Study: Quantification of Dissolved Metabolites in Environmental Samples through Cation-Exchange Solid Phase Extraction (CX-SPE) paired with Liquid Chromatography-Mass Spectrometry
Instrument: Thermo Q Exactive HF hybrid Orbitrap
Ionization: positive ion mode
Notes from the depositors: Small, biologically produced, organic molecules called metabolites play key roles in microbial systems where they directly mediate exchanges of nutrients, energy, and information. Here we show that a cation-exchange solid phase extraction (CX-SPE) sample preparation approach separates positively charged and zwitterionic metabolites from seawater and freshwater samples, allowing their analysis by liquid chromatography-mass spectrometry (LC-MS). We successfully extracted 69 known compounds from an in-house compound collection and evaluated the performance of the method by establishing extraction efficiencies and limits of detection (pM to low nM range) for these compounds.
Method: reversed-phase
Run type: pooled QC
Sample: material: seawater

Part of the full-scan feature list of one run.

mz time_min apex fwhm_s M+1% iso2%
212.839 0.66 2.3e5 1 - -
210.906 0.66 2.3e5 2 - -
268.865 0.66 2.2e5 1 - -
328.756 0.66 2.2e5 1 - -
322.872 0.66 2.0e5 1 - -
222.879 0.66 1.9e5 2 - -
200.877 0.66 1.9e5 2 - -
194.946 0.66 1.8e5 3 - -
152.947 0.66 1.2e5 2 - -
278.893 0.67 4.4e5 2 - -
272.944 0.67 4.3e5 2 - -
220.935 0.67 4.3e5 2 - -
148.935 0.67 3.8e5 2 - -
204.957 0.67 3.5e5 2 - -
222.868 0.67 3.2e5 2 - -
268.847 0.67 3.1e5 1 - -
288.922 0.67 3.1e5 1 - -
210.888 0.67 2.8e5 1 - -
435.105 0.67 2.7e5 2 - -
264.913 0.67 2.6e5 2 - -
224.865 0.67 2.4e5 1 - -
336.852 0.67 2.1e5 1 - -
126.895 0.67 4.3e5 3 - -
124.898 0.67 3.9e5 3 - -
174.011 0.67 3.0e5 3 - -
252.045 0.67 2.9e5 3 - -
280.092 0.67 2.1e5 2 - -
222.941 0.67 2.1e5 3 - -
302.934 0.67 1.4e5 3 - -
129.052 0.68 4.3e5 2 - -
133.983 0.68 2.8e5 2 - -
171.099 0.68 2.1e5 3 - -
213.110 0.68 1.8e5 3 - -
361.912 0.68 1.7e5 2 - -
152.029 0.68 1.4e5 3 - -
169.986 0.68 1.3e5 2 - -
250.051 0.68 1.1e5 1 - -
515.865 0.68 4.8e5 1 - -
353.852 0.68 4.7e5 1 - -
359.916 0.68 2.8e5 2 - -
283.935 0.68 2.1e5 2 - -
398.864 0.68 1.7e5 1 - -
209.875 0.68 1.5e5 2 - -
191.040 0.68 1.5e5 2 - -
177.025 0.68 1.4e5 2 - -
268.943 0.68 1.2e5 2 - -
111.069 0.69 4.6e5 2 - -
309.934 0.69 4.3e5 2 - -
334.875 0.69 4.1e5 2 - -
536.872 0.69 4.0e5 2 - -
249.898 0.69 4.0e5 2 - -
318.948 0.69 3.9e5 2 - -
423.899 0.69 3.6e5 2 - -
278.919 0.69 3.6e5 1 - -
139.915 0.69 3.5e5 2 - -
419.853 0.69 3.3e5 2 - -
296.850 0.69 3.1e5 2 - -
416.899 0.69 2.9e5 2 - -
381.828 0.69 2.9e5 2 - -
414.841 0.69 2.8e5 1 - -
294.852 0.69 2.7e5 2 - -
338.922 0.69 2.7e5 2 - -
140.034 0.69 2.7e5 2 - -
368.912 0.69 2.6e5 2 - -
379.830 0.69 2.6e5 2 - -
125.939 0.69 2.5e5 2 - -
479.889 0.69 2.4e5 1 - -
595.838 0.69 2.4e5 1 - -
374.893 0.69 2.4e5 2 - -
499.819 0.69 2.3e5 1 - -
621.849 0.69 2.3e5 1 - -
464.808 0.69 2.3e5 1 - -
340.917 0.69 2.2e5 2 - -
203.053 0.69 2.1e5 2 - -
109.971 0.69 2.1e5 2 - -
444.894 0.69 2.0e5 2 - -
549.785 0.69 1.9e5 1 - -
589.809 0.69 1.8e5 1 - -
282.100 0.69 1.8e5 1 - -
551.783 0.69 1.7e5 1 - -
186.036 0.69 1.6e5 6 - -
168.065 0.69 1.6e5 2 - -
614.849 0.69 1.6e5 1 - -
634.763 0.69 1.5e5 1 - -
450.083 0.69 1.3e5 2 - -
424.870 0.69 1.3e5 2 - -
108.964 0.69 1.2e5 1 - -
501.877 0.69 9.6e4 2 - -
449.881 0.69 4.9e5 1 - -
365.105 0.69 4.9e5 3 - -
162.076 0.69 4.8e5 2 - -
564.803 0.69 4.7e5 1 - -
340.905 0.69 4.7e5 2 - -
394.847 0.69 4.6e5 1 - -
93.074 0.69 4.5e5 2 - -
376.142 0.69 4.3e5 3 - -
632.079 0.69 4.2e5 2 - -
309.870 0.69 4.1e5 1 - -
380.871 0.69 4.1e5 1 - -
425.883 0.69 4.1e5 2 - -
146.081 0.69 4.1e5 2 - -
696.792 0.69 4.1e5 1 - -
295.894 0.69 3.9e5 1 - -
363.896 0.69 3.6e5 1 - -
394.911 0.69 3.6e5 2 - -
281.939 0.69 3.6e5 2 - -
510.860 0.69 3.5e5 1 - -
534.859 0.69 3.5e5 1 - -
734.758 0.69 3.2e5 1 - -
171.186 0.69 3.2e5 2 - -
717.056 0.69 3.2e5 2 - -
649.780 0.69 3.1e5 1 - -
448.874 0.69 2.9e5 1 - -
465.848 0.69 2.8e5 1 - -
504.831 0.69 2.8e5 2 - -
180.087 0.69 2.8e5 3 - -
133.061 0.69 2.5e5 2 - -
206.102 0.69 2.5e5 2 - -
268.980 0.69 2.1e5 4 - -
457.834 0.69 2.1e5 2 - -
529.871 0.69 2.0e5 2 - -
194.949 0.69 2.0e5 1 - -
198.085 0.69 1.9e5 2 - -
564.866 0.69 1.8e5 2 - -
149.027 0.69 1.8e5 1 - -
550.826 0.69 1.8e5 2 - -
224.113 0.69 1.8e5 2 - -
136.062 0.69 1.7e5 3 - -
103.051 0.69 1.7e5 2 - -
140.038 0.69 1.7e5 4 - -
461.120 0.69 1.6e5 2 - -
542.811 0.69 1.6e5 1 - -
193.942 0.69 1.5e5 1 - -
387.911 0.69 1.5e5 2 - -
382.890 0.69 1.5e5 1 - -
372.856 0.69 1.4e5 2 - -
627.789 0.69 1.4e5 1 - -
101.071 0.69 1.4e5 8 - -
210.917 0.69 1.4e5 2 - -
169.058 0.69 1.2e5 2 - -
198.124 0.70 4.4e5 2 - -
271.905 0.70 4.4e5 3 - -
252.144 0.70 4.0e5 2 - -
164.092 0.70 3.0e5 2 - -
266.123 0.70 2.7e5 2 - -
227.954 0.70 2.6e5 5 - -
371.187 0.70 2.2e5 4 - -
188.035 0.70 1.9e5 2 - -
113.035 0.70 1.9e5 3 - -
144.063 0.70 1.6e5 2 - -
289.915 0.70 1.5e5 2 - -
202.107 0.70 1.5e5 2 - -
217.082 0.70 1.3e5 5 - -
134.045 0.70 1.3e5 5 - -
178.107 0.70 4.0e5 2 - -
129.066 0.70 3.8e5 2 - -
111.056 0.70 3.8e5 2 - -
149.023 0.70 3.2e5 3 - -
161.092 0.70 3.0e5 2 - -
142.939 0.70 2.5e5 6 - -
275.991 0.70 1.9e5 2 - -
119.045 0.70 1.9e5 4 - -
339.038 0.70 1.9e5 2 - -
360.150 0.70 1.8e5 4 - -
391.284 0.70 1.7e5 22 - -
151.061 0.70 1.3e5 2 - -
203.103 0.70 1.3e5 1 - -
232.926 0.70 1.3e5 2 - -
222.097 0.70 1.1e5 5 - -
123.097 0.71 4.8e5 3 - -
117.066 0.71 4.2e5 2 - -
95.019 0.71 3.4e5 6 - -
99.056 0.71 1.8e5 3 - -
139.112 0.71 1.8e5 7 - -
119.084 0.71 1.5e5 4 - -
90.092 0.71 1.2e5 2 - -
204.104 0.71 9.6e4 2 - -
153.127 0.71 9.1e4 5 - -
164.079 0.71 1.9e5 2 - -
136.047 0.71 1.8e5 2 - -
142.098 0.71 1.5e5 3 - -
117.103 0.71 1.3e5 6 - -
125.096 0.71 1.3e5 9 - -
186.185 0.71 1.1e5 8 - -
99.092 0.71 1.1e5 2 - -
375.037 0.71 1.0e5 1 - -
133.065 0.71 8.0e4 4 - -
228.232 0.71 7.6e4 3 - -
317.056 0.72 4.2e5 5 - -
147.118 0.72 2.4e5 2 - -
337.153 0.72 1.6e5 2 - -
126.022 0.72 1.2e5 3 - -
270.922 0.72 1.2e5 2 - -
355.900 0.72 1.1e5 2 - -
273.119 0.72 9.1e4 2 - -
164.128 0.72 7.0e4 2 - -
213.077 0.72 6.3e4 2 - -
269.125 0.72 4.8e5 2 - -
216.096 0.72 4.4e5 15 - -
163.110 0.72 1.8e5 2 - -
111.081 0.72 1.7e5 5 - -
291.130 0.72 1.3e5 5 - -
274.090 0.72 1.3e5 2 - -
122.071 0.72 1.2e5 4 - -
346.009 0.72 1.1e5 5 - -
360.899 0.72 8.8e4 2 - -
456.106 0.72 8.2e4 3 - -
276.975 0.72 7.8e4 2 - -
193.155 0.73 4.4e5 2 - -
185.944 0.73 4.0e5 2 - -
199.168 0.73 3.6e5 2 - -
97.077 0.73 3.3e5 5 - -
173.043 0.73 2.8e5 4 - -
144.079 0.73 2.4e5 2 - -
345.078 0.73 2.4e5 5 - -
166.107 0.73 2.2e5 3 - -
230.085 0.73 2.0e5 20 - -
235.165 0.73 1.3e5 1 - -
181.643 0.73 1.1e5 2 - -
213.925 0.73 1.1e5 3 - -
291.044 0.73 1.0e5 3 - -
133.052 0.73 8.9e4 3 - -
172.153 0.73 8.5e4 13 - -
214.253 0.73 7.3e4 2 - -
379.122 0.73 7.3e4 2 - -
99.081 0.73 7.1e4 3 - -
153.091 0.73 7.0e4 3 - -
425.127 0.73 5.8e4 2 - -
269.062 0.73 3.4e5 4 - -
114.067 0.73 2.3e5 3 - -
151.112 0.73 1.7e5 5 - -
113.060 0.73 1.6e5 15 - -
232.027 0.73 1.4e5 3 - -
228.091 0.73 1.3e5 1 - -
134.033 0.73 1.1e5 2 - -
180.883 0.73 1.1e5 4 - -
111.044 0.73 9.1e4 12 - -
94.006 0.73 7.1e4 2 - -
157.122 0.73 5.7e4 2 - -
274.122 0.74 3.7e5 4 - -
204.087 0.74 2.8e5 6 - -
98.985 0.74 2.3e5 3 - -
160.023 0.74 2.3e5 121 - -
170.096 0.74 2.1e5 12 - -
222.999 0.74 1.6e5 3 - -
103.062 0.74 1.5e5 2 - -
259.006 0.74 1.2e5 2 - -
129.091 0.74 1.1e5 3 - -
247.014 0.74 1.1e5 3 - -
187.996 0.74 1.0e5 4 - -
447.159 0.74 9.2e4 4 - -
135.066 0.74 8.3e4 5 - -
121.065 0.74 7.4e4 3 - -
163.020 0.74 6.3e4 4 - -
216.020 0.74 4.2e5 5 - -
234.097 0.74 1.4e5 3 - -
169.122 0.74 1.4e5 14 - -
125.130 0.74 1.4e5 2 - -
134.118 0.74 1.3e5 3 - -
97.029 0.74 1.0e5 8 - -
188.025 0.74 9.4e4 5 - -
516.011 0.74 9.1e4 2 - -
109.065 0.74 8.8e4 21 - -
141.091 0.74 8.6e4 12 - -
171.055 0.74 7.5e4 10 - -
498.001 0.74 6.5e4 2 - -
135.117 0.74 6.5e4 3 - -
91.055 0.75 2.7e5 8 - -
142.004 0.75 2.1e5 42 - -
115.076 0.75 1.6e5 6 - -
144.138 0.75 1.5e5 23 - -
204.033 0.75 1.5e5 4 - -
173.092 0.75 1.1e5 8 - -
115.948 0.75 9.9e4 3 - -
216.142 0.75 3.6e5 2 - -
188.092 0.75 2.4e5 4 - -
97.006 0.75 1.9e5 4 - -
129.102 0.75 1.9e5 3 - -
215.993 0.75 1.5e5 6 - -
259.966 0.75 1.4e5 3 - -
217.149 0.75 1.3e5 2 - -
613.159 0.75 1.2e5 1 - -
176.959 0.75 1.1e5 4 - -
235.169 0.75 7.3e4 3 - -
115.087 0.75 6.9e4 3 - -
118.032 0.76 4.9e5 2 - -
252.971 0.76 3.1e5 4 - -
425.177 0.76 2.7e5 5 - -
100.937 0.76 1.8e5 4 - -
306.075 0.76 1.7e5 1 - -
312.117 0.76 1.6e5 2 - -
256.941 0.76 1.2e5 3 - -
165.009 0.76 1.1e5 5 - -
180.383 0.76 2.3e5 2 - -
181.643 0.76 2.1e5 2 - -
113.071 0.76 1.8e5 5 - -
142.071 0.76 1.8e5 2 - -
165.988 0.76 1.7e5 4 - -
131.082 0.76 1.7e5 4 - -
261.981 0.76 1.7e5 4 - -
213.282 0.76 1.5e5 3 - -
214.902 0.76 1.4e5 3 - -
109.023 0.76 1.2e5 7 - -
330.951 0.76 9.9e4 4 - -
187.108 0.76 9.7e4 3 - -
136.043 0.76 8.2e4 3 - -
187.006 0.76 7.4e4 3 - -
193.004 0.77 3.7e5 6 - -
111.021 0.77 3.1e5 7 - -
139.143 0.77 2.9e5 3 - -
137.971 0.77 2.9e5 5 - -
330.059 0.77 2.9e5 8 - -
356.059 0.77 2.6e5 4 - -
223.033 0.77 2.3e5 3 - -
164.031 0.77 1.9e5 2 - -
225.996 0.77 1.8e5 5 - -
297.968 0.77 1.6e5 3 - -
174.015 0.77 1.6e5 4 - -
223.988 0.77 1.3e5 10 - -
233.967 0.77 1.3e5 6 - -
279.029 0.77 1.2e5 6 - -
147.035 0.77 1.1e5 3 - -
115.051 0.77 9.0e4 6 - -
172.097 0.77 8.4e4 5 - -
163.001 0.77 8.4e4 4 - -
222.034 0.77 7.5e4 2 - -
227.975 0.77 7.2e4 2 - -
131.090 0.77 6.7e4 3 - -
200.076 0.77 4.3e5 2 - -
102.536 0.77 3.7e5 7 - -
149.038 0.77 3.5e5 3 - -
320.074 0.77 3.5e5 5 24 -
122.547 0.77 3.1e5 2 - -
279.493 0.77 2.6e5 2 - -
272.997 0.77 2.5e5 3 - -
247.943 0.77 2.4e5 4 - -
194.966 0.77 2.1e5 3 - -
201.009 0.77 2.0e5 5 - -
221.017 0.77 2.0e5 2 - -
293.491 0.77 2.0e5 2 - -
167.963 0.77 1.8e5 9 - -
104.031 0.77 1.7e5 2 - -
162.045 0.77 1.6e5 2 - -
144.037 0.77 1.5e5 4 - -
156.984 0.77 1.4e5 7 - -
210.019 0.77 1.3e5 4 - -
193.989 0.77 1.2e5 7 - -
156.991 0.77 1.1e5 7 - -
203.976 0.77 1.1e5 2 - -
144.078 0.77 1.0e5 3 - -
147.115 0.77 1.0e5 2 - -
169.960 0.77 9.9e4 11 - -
153.949 0.77 9.8e4 10 - -
302.064 0.77 9.6e4 6 - -
209.965 0.77 9.5e4 4 - -
190.029 0.77 9.1e4 5 - -
139.029 0.77 8.9e4 2 - -
219.029 0.77 8.5e4 1 - -
112.032 0.77 7.8e4 3 - -
172.019 0.78 4.8e5 5 - -
399.145 0.78 3.9e5 2 - -
268.146 0.78 3.3e5 2 - -
144.024 0.78 2.9e5 3 - -
161.050 0.78 2.6e5 4 - -
208.955 0.78 2.4e5 4 - -
165.034 0.78 2.3e5 3 - -
134.987 0.78 2.0e5 9 - -
266.075 0.78 1.9e5 2 - -
162.034 0.78 1.8e5 3 - -
149.940 0.78 1.8e5 78 - -
239.951 0.78 1.6e5 3 - -
116.977 0.78 1.5e5 6 - -
133.032 0.78 1.5e5 5 - -
110.522 0.78 1.5e5 5 - -
147.023 0.78 1.2e5 3 - -
112.018 0.78 1.1e5 8 - -
343.090 0.78 1.1e5 4 - -
275.978 0.78 9.4e4 3 - -
163.003 0.78 9.2e4 6 - -
140.071 0.78 8.7e4 5 - -
195.994 0.78 8.0e4 7 - -
266.133 0.78 7.3e4 2 - -
159.000 0.78 6.3e4 8 - -
202.993 0.78 4.6e5 2 - -
106.992 0.78 4.2e5 7 - -
174.034 0.78 3.5e5 2 - -
340.155 0.78 3.0e5 3 - -
185.024 0.78 2.2e5 6 - -
147.031 0.78 1.8e5 7 - -
177.033 0.78 1.8e5 4 - -
292.079 0.78 1.7e5 3 - -
249.937 0.78 1.7e5 4 - -
134.039 0.78 1.3e5 2 - -
173.014 0.78 1.3e5 5 - -
205.029 0.78 1.2e5 5 - -
174.985 0.78 1.0e5 4 - -
95.024 0.78 9.6e4 6 - -
316.053 0.78 9.1e4 7 - -
125.082 0.78 8.8e4 12 - -
265.909 0.78 8.7e4 5 - -
